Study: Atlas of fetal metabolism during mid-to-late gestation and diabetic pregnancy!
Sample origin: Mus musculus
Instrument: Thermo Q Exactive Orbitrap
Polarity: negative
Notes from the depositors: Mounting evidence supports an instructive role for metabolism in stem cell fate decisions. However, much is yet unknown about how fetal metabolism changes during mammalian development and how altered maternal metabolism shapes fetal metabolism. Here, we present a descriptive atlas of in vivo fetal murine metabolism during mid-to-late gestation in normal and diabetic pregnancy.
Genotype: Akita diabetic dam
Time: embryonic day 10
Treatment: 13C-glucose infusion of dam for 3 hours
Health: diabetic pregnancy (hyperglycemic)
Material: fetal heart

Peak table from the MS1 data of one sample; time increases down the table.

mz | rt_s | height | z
101.060 | 44 | 4.0e5 | -
697.291 | 87 | 3.7e7 | 1
653.301 | 87 | 4.6e6 | 1
681.296 | 87 | 1.8e6 | 1
77.478 | 87 | 1.8e6 | -
678.296 | 87 | 1.3e6 | -
332.174 | 87 | 9.0e5 | 2
564.343 | 87 | 7.9e5 | -
417.210 | 87 | 7.6e5 | -
885.548 | 87 | 7.4e5 | -
883.533 | 87 | 6.3e5 | 1
77.590 | 87 | 6.0e5 | -
77.477 | 87 | 5.4e5 | -
311.143 | 87 | 4.7e5 | -
866.554 | 87 | 4.5e5 | -
333.137 | 87 | 4.4e5 | -
473.282 | 87 | 4.1e5 | -
339.200 | 89 | 5.8e7 | 1
485.282 | 89 | 3.3e7 | 1
547.282 | 89 | 7.7e6 | 1
335.186 | 89 | 3.3e6 | 1
303.199 | 89 | 2.2e6 | 1
313.078 | 89 | 2.1e6 | 1
337.205 | 89 | 1.7e6 | 1
183.010 | 89 | 1.3e6 | -
381.231 | 89 | 1.2e6 | -
335.152 | 89 | 1.0e6 | -
421.226 | 89 | 9.7e5 | -
326.270 | 89 | 9.7e5 | -
397.226 | 89 | 9.5e5 | -
842.554 | 89 | 8.8e5 | 1
961.481 | 89 | 7.6e5 | 1
325.120 | 89 | 7.5e5 | -
283.391 | 89 | 7.4e5 | -
325.168 | 89 | 6.2e5 | -
565.348 | 89 | 6.0e5 | -
844.568 | 89 | 5.4e5 | -
326.148 | 89 | 5.2e5 | -
297.047 | 89 | 5.1e5 | -
425.257 | 89 | 4.9e5 | -
309.279 | 89 | 4.8e5 | -
868.568 | 89 | 4.7e5 | -
283.264 | 92 | 2.2e8 | 1
311.169 | 92 | 9.6e7 | 1
325.184 | 92 | 9.3e7 | 1
297.153 | 92 | 3.6e7 | 1
265.148 | 92 | 1.1e7 | 1
255.281 | 92 | 5.7e6 | -
483.275 | 92 | 4.8e6 | 1
255.244 | 92 | 3.5e6 | -
293.179 | 92 | 3.3e6 | 1
357.301 | 92 | 3.2e6 | 1
309.174 | 92 | 2.4e6 | 1
255.289 | 92 | 2.3e6 | -
365.164 | 92 | 2.0e6 | 1
275.169 | 92 | 1.9e6 | -
353.200 | 92 | 1.6e6 | 1
321.210 | 92 | 1.4e6 | -
613.540 | 92 | 1.4e6 | -
279.163 | 92 | 1.3e6 | -
227.111 | 92 | 1.2e6 | -
336.327 | 92 | 1.2e6 | 1
307.194 | 92 | 1.0e6 | -
400.306 | 92 | 1.0e6 | -
255.259 | 92 | 9.9e5 | -
373.169 | 92 | 9.7e5 | -
353.215 | 92 | 9.6e5 | -
510.285 | 92 | 9.3e5 | 1
337.311 | 92 | 7.4e5 | -
527.264 | 92 | 7.2e5 | -
401.200 | 92 | 7.0e5 | -
947.465 | 92 | 6.9e5 | 1
401.290 | 92 | 6.6e5 | -
327.233 | 92 | 6.3e5 | -
70.816 | 92 | 5.5e5 | -
322.239 | 92 | 5.3e5 | -
351.220 | 92 | 5.2e5 | -
373.045 | 92 | 4.5e5 | -
583.360 | 92 | 4.3e5 | -
295.264 | 92 | 4.2e5 | -
539.503 | 92 | 4.0e5 | -
255.233 | 95 | 1.0e9 | 1
227.201 | 95 | 3.4e8 | 1
281.249 | 95 | 2.9e7 | 1
447.134 | 95 | 2.7e7 | 1
241.217 | 95 | 1.0e7 | 1
297.243 | 95 | 9.6e6 | 1
269.212 | 95 | 7.5e6 | 1
269.249 | 95 | 7.1e6 | 1
329.269 | 95 | 5.4e6 | 1
239.059 | 95 | 4.2e6 | -
298.238 | 95 | 3.6e6 | 1
449.151 | 95 | 3.6e6 | 1
356.280 | 95 | 2.6e6 | 1
279.233 | 95 | 2.4e6 | 1
342.265 | 95 | 2.1e6 | 1
585.509 | 95 | 2.0e6 | 1
371.280 | 95 | 1.7e6 | -
267.233 | 95 | 1.6e6 | -
372.275 | 95 | 1.6e6 | 1
511.473 | 95 | 1.6e6 | 1
239.201 | 95 | 1.4e6 | -
309.153 | 95 | 1.4e6 | -
295.227 | 95 | 1.4e6 | -
323.168 | 95 | 1.3e6 | -
311.223 | 95 | 1.2e6 | -
324.254 | 95 | 1.2e6 | 1
280.312 | 95 | 1.2e6 | -
283.312 | 95 | 1.2e6 | -
225.185 | 95 | 1.1e6 | -
373.259 | 95 | 1.1e6 | 1
384.312 | 95 | 1.1e6 | -
483.441 | 95 | 9.2e5 | -
295.137 | 95 | 9.0e5 | -
270.207 | 95 | 8.0e5 | -
256.125 | 95 | 7.9e5 | -
280.138 | 95 | 7.8e5 | -
240.059 | 95 | 7.8e5 | -
818.555 | 95 | 6.8e5 | 1
301.238 | 95 | 6.6e5 | -
311.150 | 95 | 6.3e5 | -
277.144 | 95 | 5.8e5 | -
371.114 | 95 | 4.9e5 | -
341.178 | 95 | 4.8e5 | -
283.199 | 95 | 4.4e5 | -
70.066 | 95 | 4.2e5 | -
344.136 | 95 | 4.1e5 | -
280.327 | 95 | 3.9e5 | -
385.130 | 95 | 3.8e5 | -
280.264 | 97 | 1.9e8 | 1
278.249 | 97 | 9.0e7 | 1
248.080 | 97 | 2.3e7 | 2
199.170 | 97 | 1.9e7 | 1
205.159 | 97 | 1.2e7 | 1
253.217 | 97 | 6.9e6 | 1
292.228 | 97 | 6.5e6 | 1
385.178 | 97 | 5.7e6 | 1
299.259 | 97 | 3.9e6 | 1
213.185 | 97 | 3.5e6 | 1
271.228 | 97 | 3.4e6 | 1
255.341 | 97 | 3.0e6 | 1
310.239 | 97 | 2.9e6 | 1
355.168 | 97 | 2.2e6 | 1
227.213 | 97 | 2.1e6 | -
255.088 | 97 | 2.0e6 | -
255.203 | 97 | 1.9e6 | -
197.154 | 97 | 1.8e6 | -
227.211 | 97 | 1.6e6 | -
227.192 | 97 | 1.6e6 | -
373.295 | 97 | 1.6e6 | 1
255.128 | 97 | 1.6e6 | -
401.327 | 97 | 1.2e6 | -
283.191 | 97 | 1.2e6 | -
241.181 | 97 | 1.1e6 | -
282.280 | 97 | 1.1e6 | -
227.293 | 97 | 9.5e5 | -
429.155 | 97 | 9.3e5 | -
412.189 | 97 | 9.1e5 | -
303.233 | 97 | 8.6e5 | -
227.178 | 97 | 8.3e5 | -
536.505 | 97 | 8.2e5 | -
168.988 | 97 | 8.1e5 | -
557.478 | 97 | 7.6e5 | -
233.154 | 97 | 7.5e5 | -
223.028 | 97 | 7.4e5 | -
497.167 | 97 | 7.1e5 | -
211.170 | 97 | 6.3e5 | -
255.169 | 97 | 6.2e5 | -
267.196 | 97 | 5.7e5 | -
431.337 | 97 | 5.3e5 | -
503.228 | 97 | 5.1e5 | -
242.070 | 97 | 5.0e5 | -
257.212 | 97 | 4.7e5 | -
414.213 | 97 | 4.7e5 | -
286.130 | 97 | 3.8e5 | -
339.265 | 97 | 3.8e5 | -
296.259 | 100 | 3.1e7 | 1
171.138 | 100 | 1.9e7 | 1
294.244 | 100 | 1.2e7 | 1
265.108 | 100 | 6.4e6 | 1
385.165 | 100 | 6.2e6 | 1
241.072 | 100 | 6.0e6 | 2
401.160 | 100 | 5.8e6 | 1
254.249 | 100 | 5.5e6 | 1
185.154 | 100 | 4.9e6 | 1
276.233 | 100 | 3.5e6 | 1
269.140 | 100 | 3.3e6 | -
211.133 | 100 | 2.8e6 | 1
227.241 | 100 | 2.0e6 | -
249.077 | 100 | 1.9e6 | 2
255.121 | 100 | 1.4e6 | -
412.176 | 100 | 1.2e6 | -
145.049 | 100 | 1.2e6 | -
340.249 | 100 | 1.2e6 | -
234.064 | 100 | 1.2e6 | -
198.186 | 100 | 1.2e6 | -
313.238 | 100 | 1.1e6 | -
280.320 | 100 | 1.0e6 | -
256.284 | 100 | 9.7e5 | -
308.223 | 100 | 9.5e5 | -
